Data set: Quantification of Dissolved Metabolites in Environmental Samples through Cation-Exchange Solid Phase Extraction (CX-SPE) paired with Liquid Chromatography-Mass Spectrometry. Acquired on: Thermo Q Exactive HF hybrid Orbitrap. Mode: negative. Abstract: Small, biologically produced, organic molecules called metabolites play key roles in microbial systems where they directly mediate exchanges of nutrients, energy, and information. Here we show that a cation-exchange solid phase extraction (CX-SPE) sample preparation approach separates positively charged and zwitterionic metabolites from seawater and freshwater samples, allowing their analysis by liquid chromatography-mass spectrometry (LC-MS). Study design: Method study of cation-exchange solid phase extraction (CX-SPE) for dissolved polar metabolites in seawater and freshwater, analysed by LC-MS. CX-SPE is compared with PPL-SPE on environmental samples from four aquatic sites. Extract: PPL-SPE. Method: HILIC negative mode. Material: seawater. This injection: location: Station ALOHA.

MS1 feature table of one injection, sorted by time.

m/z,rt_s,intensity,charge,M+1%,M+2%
176.046,165,5.6e4,-,-,-
201.089,165,5.3e4,-,-,-
176.094,165,4.7e4,-,-,-
178.073,165,4.2e4,-,-,-
61.009,165,3.8e4,-,-,-
165.019,166,4.6e4,-,-,-
109.029,166,4.4e4,-,-,-
103.039,166,3.8e4,-,-,-
258.858,167,1.2e5,-,-,-
262.853,167,9.5e4,-,-,-
233.103,167,3.8e4,-,-,-
260.855,168,2.0e5,-,-,-
166.957,168,5.3e4,-,-,-
232.084,169,5.0e4,-,-,-
560.877,169,4.6e4,-,-,-
233.155,169,4.6e4,-,-,-
178.054,169,3.9e4,-,-,-
167.836,170,2.0e5,-,-,-
136.862,170,1.2e5,-,-,-
346.873,170,6.6e4,-,-,-
214.833,170,5.5e4,-,-,-
348.870,170,5.4e4,-,-,-
226.801,170,5.2e4,-,-,-
105.935,170,4.0e4,-,-,-
125.899,171,1.5e5,-,-,-
123.067,171,1.4e5,-,-,-
107.037,171,9.6e4,-,-,-
224.803,171,8.8e4,-,-,-
61.018,171,8.1e4,-,-,-
127.896,171,6.6e4,-,-,-
61.036,171,6.4e4,-,-,-
169.052,171,6.3e4,-,-,-
205.867,171,5.6e4,-,-,-
130.930,171,5.5e4,-,-,-
203.869,171,4.8e4,-,-,-
198.954,171,4.4e4,-,-,-
109.941,171,3.8e4,-,-,-
169.834,172,2.2e5,-,-,-
171.831,172,1.2e5,-,-,-
306.803,172,5.1e4,-,-,-
176.919,172,4.1e4,-,-,-
173.828,172,3.7e4,-,-,-
339.905,173,2.5e5,-,-,-
76.003,173,4.4e4,-,-,-
115.014,173,3.9e4,-,-,-
127.076,174,4.5e4,-,-,-
249.971,176,1.6e5,-,-,-
304.805,176,7.3e4,-,-,-
302.807,176,4.3e4,-,-,-
241.218,177,5.0e4,-,-,-
139.039,177,3.9e4,-,-,-
134.894,177,3.8e4,-,-,-
231.051,177,4.0e4,-,-,-
228.205,177,4.0e4,-,-,-
170.975,179,4.3e4,-,-,-
471.944,179,4.0e4,-,-,-
167.053,180,1.2e5,-,-,-
348.755,181,7.3e4,-,-,-
350.753,181,7.0e4,-,-,-
165.019,181,4.3e4,-,-,-
124.040,181,3.7e4,-,-,-
76.987,182,1.0e5,-,-,-
84.027,182,8.0e4,-,-,-
139.051,182,7.9e4,-,-,-
138.067,183,2.3e5,-,-,-
104.024,183,9.7e4,-,-,-
109.051,183,7.1e4,-,-,-
93.019,183,5.5e4,-,-,-
100.003,183,5.3e4,-,-,-
180.078,183,5.2e4,-,-,-
146.072,184,2.7e5,-,-,-
189.078,184,2.7e5,-,-,-
144.056,184,2.7e5,-,-,-
162.067,184,2.6e5,-,-,-
121.040,184,2.3e5,-,-,-
108.019,184,2.3e5,-,-,-
172.062,184,2.1e5,-,-,-
149.046,184,2.1e5,-,-,-
116.024,184,2.0e5,-,-,-
161.083,184,1.8e5,-,-,-
69.008,184,1.8e5,-,-,-
125.035,184,1.7e5,-,-,-
134.072,184,1.7e5,-,-,-
162.078,184,1.7e5,-,-,-
160.062,184,1.6e5,-,-,-
161.046,184,1.5e5,-,-,-
119.061,184,1.5e5,-,-,-
200.094,184,1.5e5,-,-,-
160.051,184,1.4e5,-,-,-
174.078,184,1.4e5,-,-,-
225.089,184,1.4e5,-,-,-
135.056,184,1.4e5,-,-,-
151.062,184,1.3e5,-,-,-
210.078,184,1.3e5,-,-,-
188.057,184,1.2e5,-,-,-
158.072,184,1.2e5,-,-,-
84.019,184,1.2e5,-,-,-
204.089,184,1.1e5,-,-,-
158.046,184,1.1e5,-,-,-
94.040,184,1.1e5,-,-,-
